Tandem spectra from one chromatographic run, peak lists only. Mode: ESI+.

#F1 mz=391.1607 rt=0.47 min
|Product m/z|relative abundance|
|-----|-----|
|112.8945|0.022|
|136.9437|0.021|
|165.0723|0.185|
|166.0777|0.252|
|167.0836|0.019|
|181.0633|0.014|
|183.0415|0.011|
|201.0461|0.048|
|202.0518|0.048|
|203.0437|1.000|
|207.0400|0.044|
|225.0556|0.036|
|251.0397|0.013|
|269.0456|0.054|
|287.0551|0.064|
|292.8736|0.031|
|331.0466|0.311|
|331.0735|0.013|
|346.0306|0.012|
|355.0095|0.037|
|355.0233|0.013|
|391.1610|0.801|

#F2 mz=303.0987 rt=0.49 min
|Product m/z|relative abundance|
|-----|-----|
|94.9255|0.088|
|122.9251|0.050|
|122.9321|0.075|
|136.9392|0.180|
|138.9391|0.393|
|160.8997|0.086|
|218.9442|0.134|
|220.9495|0.252|
|258.9291|0.109|
|258.9503|0.164|
|303.0973|1.000|

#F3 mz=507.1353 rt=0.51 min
|Product m/z|relative abundance|
|-----|-----|
|409.1523|0.064|
|425.1358|1.000|
|447.1274|0.027|

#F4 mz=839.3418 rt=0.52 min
|Product m/z|relative abundance|
|-----|-----|
|425.1367|0.315|
|453.1680|1.000|
|839.3405|0.119|

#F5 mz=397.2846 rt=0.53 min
|Product m/z|relative abundance|
|-----|-----|
|91.0595|0.017|
|94.0702|0.024|
|107.0836|0.006|
|111.0440|0.006|
|119.0869|0.484|
|119.1113|0.020|
|121.0951|0.027|
|127.0833|0.014|
|133.0648|0.025|
|146.0933|0.059|
|147.0784|0.030|
|163.1212|0.047|
|163.1322|0.016|
|176.1298|0.100|
|177.1382|0.024|
|199.1175|0.017|
|337.0409|0.045|
|380.2435|0.012|
|380.3081|0.048|
|397.2832|1.000|

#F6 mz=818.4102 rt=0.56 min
|Product m/z|relative abundance|
|-----|-----|
|105.0710|0.016|
|119.0866|0.125|
|135.0805|0.028|
|267.1240|0.020|
|281.1409|0.057|
|295.1194|0.015|
|387.1820|0.263|
|397.2034|0.014|
|404.2107|0.148|
|415.2137|1.000|
|432.2392|0.506|
|818.4100|0.261|

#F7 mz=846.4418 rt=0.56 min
|Product m/z|relative abundance|
|-----|-----|
|119.0858|0.129|
|135.0806|0.046|
|281.1392|0.093|
|295.1189|0.028|
|397.2017|0.029|
|415.2115|1.000|
|432.2385|0.455|
|846.4421|0.181|

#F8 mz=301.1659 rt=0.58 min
|Product m/z|relative abundance|
|-----|-----|
|55.0209|0.023|
|113.0648|0.044|
|136.9413|0.049|
|173.1391|0.027|
|180.9788|1.000|
|196.9871|0.029|
|225.0734|0.094|
|240.9868|0.162|
|244.9976|0.033|
|255.1311|0.133|

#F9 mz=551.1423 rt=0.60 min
|Product m/z|relative abundance|
|-----|-----|
|453.1661|1.000|
|469.1822|0.017|
|491.1237|0.028|
|551.1409|0.167|

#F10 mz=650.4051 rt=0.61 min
|Product m/z|relative abundance|
|-----|-----|
|119.0836|0.019|
|119.0906|0.012|
|135.0858|0.020|
|153.0622|0.014|
|219.1755|0.727|
|236.1321|0.009|
|236.1476|0.039|
|295.1111|0.039|
|387.1852|0.034|
|415.2114|0.277|
|432.2397|0.024|
|437.1924|0.125|
|453.1625|0.047|
|453.1738|0.024|
|454.1501|0.036|
|454.1715|0.073|
|454.2003|0.036|
|555.3586|0.054|
|650.4057|1.000|

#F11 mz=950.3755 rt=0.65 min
|Product m/z|relative abundance|
|-----|-----|
|437.1896|0.011|
|437.2088|0.011|
|453.1678|1.000|
|454.1743|0.837|
|475.1444|0.036|
|476.1583|0.068|
|477.1341|0.027|
|498.1493|0.012|
|519.1871|0.012|
|535.1042|0.016|
|535.1677|0.461|
|535.2381|0.013|
|536.0689|0.025|
|536.1034|0.022|
|536.1693|0.469|
|536.2263|0.016|
|804.1769|0.015|
|852.3986|0.016|
|868.3438|0.020|
|868.3880|0.068|
|890.3466|0.389|
|890.3838|0.026|
|890.3981|0.016|
|904.3250|0.016|
|950.3723|0.625|

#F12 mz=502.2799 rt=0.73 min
|Product m/z|relative abundance|
|-----|-----|
|70.0670|0.009|
|88.0770|0.244|
|88.1135|0.112|
|119.0860|0.108|
|135.0810|0.025|
|281.1389|0.024|
|415.2127|0.240|
|500.6821|0.009|
|502.2826|1.000|

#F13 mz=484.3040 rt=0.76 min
|Product m/z|relative abundance|
|-----|-----|
|69.0476|0.030|
|88.0781|0.071|
|88.1144|0.050|
|100.1138|0.156|
|119.0869|0.058|
|133.0683|0.018|
|135.0846|0.010|
|251.1443|0.028|
|283.1873|0.010|
|365.1558|0.017|
|385.1966|0.032|
|385.3078|0.013|
|389.3383|0.013|
|403.3123|0.009|
|403.3621|0.015|
|413.3489|0.075|
|425.1115|0.022|
|431.3164|0.048|
|431.3447|0.031|
|431.3662|0.036|
|440.3193|0.032|
|449.3218|0.009|
|449.3425|0.013|
|449.3581|0.040|
|467.1535|0.019|
|467.3652|0.028|
|467.3823|0.024|
|484.3086|1.000|

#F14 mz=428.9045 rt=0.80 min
|Product m/z|relative abundance|
|-----|-----|
|75.0029|0.080|
|80.9785|0.083|
|98.9854|0.912|
|119.0861|0.089|
|133.1003|0.048|
|136.9994|0.016|
|208.9524|0.902|
|318.9244|1.000|
|369.1844|0.140|

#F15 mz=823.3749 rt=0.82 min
|Product m/z|relative abundance|
|-----|-----|
|407.1769|0.038|
|408.1423|0.014|
|408.1925|0.042|
|409.1728|0.408|
|437.1938|1.000|
|438.1976|0.098|
|439.1971|0.050|
|453.1678|0.117|
|454.1700|0.047|
|454.1915|0.021|
|455.1669|0.170|
|763.2917|0.013|
|787.3173|0.039|
|823.3784|0.562|

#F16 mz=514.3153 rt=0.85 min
|Product m/z|relative abundance|
|-----|-----|
|55.0579|0.013|
|83.0873|0.046|
|100.1135|0.500|
|107.0872|0.008|
|119.0859|0.195|
|129.0548|0.006|
|133.0660|0.009|
|135.0805|0.058|
|147.0658|0.006|
|281.1389|0.038|
|295.1185|0.010|
|397.2042|0.007|
|415.2126|0.388|
|454.1661|0.011|
|512.6813|0.015|
|514.3169|1.000|

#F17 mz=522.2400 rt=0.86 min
|Product m/z|relative abundance|
|-----|-----|
|88.0794|0.015|
|88.1125|0.020|
|105.0695|0.011|
|163.0147|0.022|
|260.9954|0.067|
|265.1104|0.044|
|337.0210|0.081|
|393.0892|0.472|
|437.1838|0.022|
|437.2035|0.011|
|449.1481|1.000|
|460.1904|0.011|
|466.1781|0.015|
|505.2233|0.142|
|522.2393|0.251|

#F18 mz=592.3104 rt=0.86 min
|Product m/z|relative abundance|
|-----|-----|
|83.0917|0.006|
|88.0781|0.036|
|88.1133|0.066|
|100.1117|0.037|
|178.0598|0.009|
|331.1251|0.034|
|377.0783|0.009|
|387.1815|0.021|
|387.2065|0.040|
|395.1019|0.042|
|415.2420|0.010|
|433.1507|0.030|
|451.1662|0.254|
|493.1834|0.026|
|493.2120|0.116|
|557.3189|0.017|
|575.3351|0.006|
|592.3168|1.000|

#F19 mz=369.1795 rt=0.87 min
|Product m/z|relative abundance|
|-----|-----|
|83.0493|0.207|
|100.1192|0.023|
|105.0659|0.012|
|133.0664|0.195|
|145.0997|0.183|
|157.0933|0.014|
|158.0710|0.151|
|173.0989|0.278|
|175.0190|0.030|
|183.1187|0.046|
|219.0965|0.051|
|220.9970|0.102|
|227.0488|0.026|
|257.0640|0.046|
|313.1209|1.000|
|369.1849|0.905|

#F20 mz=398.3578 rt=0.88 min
|Product m/z|relative abundance|
|-----|-----|
|55.0565|0.067|
|74.1030|0.034|
|83.0898|0.044|
|91.0571|0.038|
|100.1134|1.000|
|107.0839|0.041|
|111.0470|0.032|
|119.0859|0.763|
|120.0893|0.545|
|133.0649|0.206|
|134.0671|0.104|
|134.0980|0.035|
|135.0839|0.052|
|195.1265|0.056|
|199.1155|0.071|
|200.1105|0.057|
|210.9518|0.058|
|263.1342|0.178|
|264.1237|0.032|
|264.1368|0.032|
|299.1561|0.052|
|321.2911|0.036|
|338.2053|0.221|
|357.1560|0.094|
|357.2240|0.132|
|363.2783|0.038|
|363.3008|0.076|
|380.9773|0.039|

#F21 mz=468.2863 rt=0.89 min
|Product m/z|relative abundance|
|-----|-----|
|55.0561|0.048|
|83.0827|0.034|
|83.0925|0.082|
|86.0988|0.060|
|100.1127|1.000|
|104.1068|0.026|
|184.0731|0.655|
|283.1852|0.130|
|395.0977|0.141|
|432.3496|0.107|
|433.1495|0.107|
|451.1644|0.096|
|451.1828|0.192|
|451.3351|0.110|

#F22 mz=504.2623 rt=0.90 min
|Product m/z|relative abundance|
|-----|-----|
|88.0775|0.465|
|100.1148|0.891|
|119.0838|0.782|
|120.0860|0.181|
|133.0629|0.190|
|383.9666|0.162|
|417.2070|0.084|
|443.9871|1.000|
|487.2394|0.456|
|487.4086|0.592|

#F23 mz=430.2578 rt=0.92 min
|Product m/z|relative abundance|
|-----|-----|
|88.0775|0.113|
|88.1132|0.193|
|100.1138|0.149|
|119.0813|0.013|
|133.0650|1.000|
|134.1065|0.037|
|251.1270|0.809|
|256.9649|0.051|
|263.1288|0.103|
|279.1234|0.144|
|281.2455|0.013|
|313.1240|0.028|
|369.9575|0.046|
|385.1916|0.031|
|395.1915|0.229|
|412.2628|0.064|
|413.1998|0.623|
|430.2587|0.882|

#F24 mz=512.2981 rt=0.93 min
|Product m/z|relative abundance|
|-----|-----|
|83.0870|0.024|
|100.1131|0.284|
|119.0839|0.024|
|133.0662|0.045|
|133.0877|0.038|
|199.1141|0.009|
|279.1182|0.082|
|279.1293|0.044|
|283.1772|0.066|
|351.1317|0.257|
|389.9736|0.013|
|392.1731|0.013|
|411.1880|0.110|
|413.1820|0.071|
|413.2125|0.093|
|441.3806|0.041|
|449.9992|0.055|
|452.1692|0.250|
|452.2160|0.042|
|468.3673|0.042|
|495.3949|0.097|
|512.3039|1.000|

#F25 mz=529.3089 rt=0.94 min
|Product m/z|relative abundance|
|-----|-----|
|89.0615|0.016|
|100.1125|0.079|
|101.1169|0.030|
|119.0846|0.038|
|133.0990|0.019|
|349.1667|0.042|
|371.1567|0.066|
|405.9615|0.011|
|409.0885|0.017|
|409.1085|0.034|
|409.1777|0.213|
|409.1956|0.053|
|415.2104|0.023|
|416.2147|0.040|
|417.0876|0.027|
|430.2121|0.025|
|430.2328|0.035|
|469.1419|0.054|
|469.1724|0.046|
|469.1996|0.065|
|472.1442|0.049|
|473.1447|1.000|
|494.4067|0.012|

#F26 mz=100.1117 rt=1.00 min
|Product m/z|relative abundance|
|-----|-----|
|53.0419|0.047|
|55.0582|1.000|
|83.0880|0.655|
|100.1145|0.537|

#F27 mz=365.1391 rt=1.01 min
|Product m/z|relative abundance|
|-----|-----|
|118.9244|0.039|
|136.9319|0.108|
|192.9940|0.049|
|196.9507|0.200|
|222.0860|0.039|
|253.0186|0.041|
|365.1355|1.000|

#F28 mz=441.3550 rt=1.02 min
|Product m/z|relative abundance|
|-----|-----|
|59.0618|0.488|
|83.0838|0.139|
|84.0923|0.186|
|100.1096|0.675|
|119.0839|0.277|
|119.0957|0.166|
|133.0652|0.176|
|172.9458|0.067|
|180.9756|0.205|
|231.1024|0.154|
|283.1754|0.257|
|321.2335|0.137|
|322.2011|0.091|
|381.0336|0.298|
|387.3258|1.000|
|405.3414|0.204|
|441.3495|0.640|

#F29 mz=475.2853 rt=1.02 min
|Product m/z|relative abundance|
|-----|-----|
|59.0629|0.113|
|100.1169|0.037|
|119.0852|0.323|
|120.0901|0.271|
|133.0655|0.148|
|135.0827|0.057|
|136.0819|0.100|
|161.1284|0.194|
|162.1294|0.016|
|162.1384|0.093|
|177.1257|0.065|
|200.1113|0.052|
|261.1125|0.096|
|262.1108|0.178|
|263.1322|0.238|
|264.1296|0.357|
|289.1560|0.093|
|324.1967|0.044|
|354.9175|0.046|
|363.1558|0.023|
|363.1805|0.093|
|440.2438|0.452|
|440.2620|0.167|
|440.2792|0.026|
|458.2469|0.078|
|458.2628|0.392|
|475.2784|1.000|

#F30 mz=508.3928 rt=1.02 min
|Product m/z|relative abundance|
|-----|-----|
|100.1103|0.098|
|121.1011|0.067|
|159.1118|0.077|
|205.1602|0.052|
|215.1826|0.072|
|223.1709|0.164|
|242.2786|0.066|
|242.2922|0.085|
|249.1856|0.228|
|259.2097|0.078|
|267.1790|0.060|
|305.2383|0.064|
|311.2523|0.065|
|349.1775|0.068|
|359.2689|0.069|
|377.2692|0.237|
|385.3451|0.215|
|403.3528|0.399|
|413.3424|0.143|
|427.3614|0.268|
|437.3446|0.340|
|448.1413|0.129|
|455.3542|0.689|
|466.2417|0.105|
|473.3607|1.000|
|491.2916|0.054|
|491.3649|0.498|
|491.3856|0.627|

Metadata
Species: Homo sapiens
Study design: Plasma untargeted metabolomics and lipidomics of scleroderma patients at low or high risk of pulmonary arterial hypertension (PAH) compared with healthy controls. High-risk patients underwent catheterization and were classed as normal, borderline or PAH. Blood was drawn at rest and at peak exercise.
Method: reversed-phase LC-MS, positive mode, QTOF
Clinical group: healthy control
Treatment: rest
Material: plasma
Dataset: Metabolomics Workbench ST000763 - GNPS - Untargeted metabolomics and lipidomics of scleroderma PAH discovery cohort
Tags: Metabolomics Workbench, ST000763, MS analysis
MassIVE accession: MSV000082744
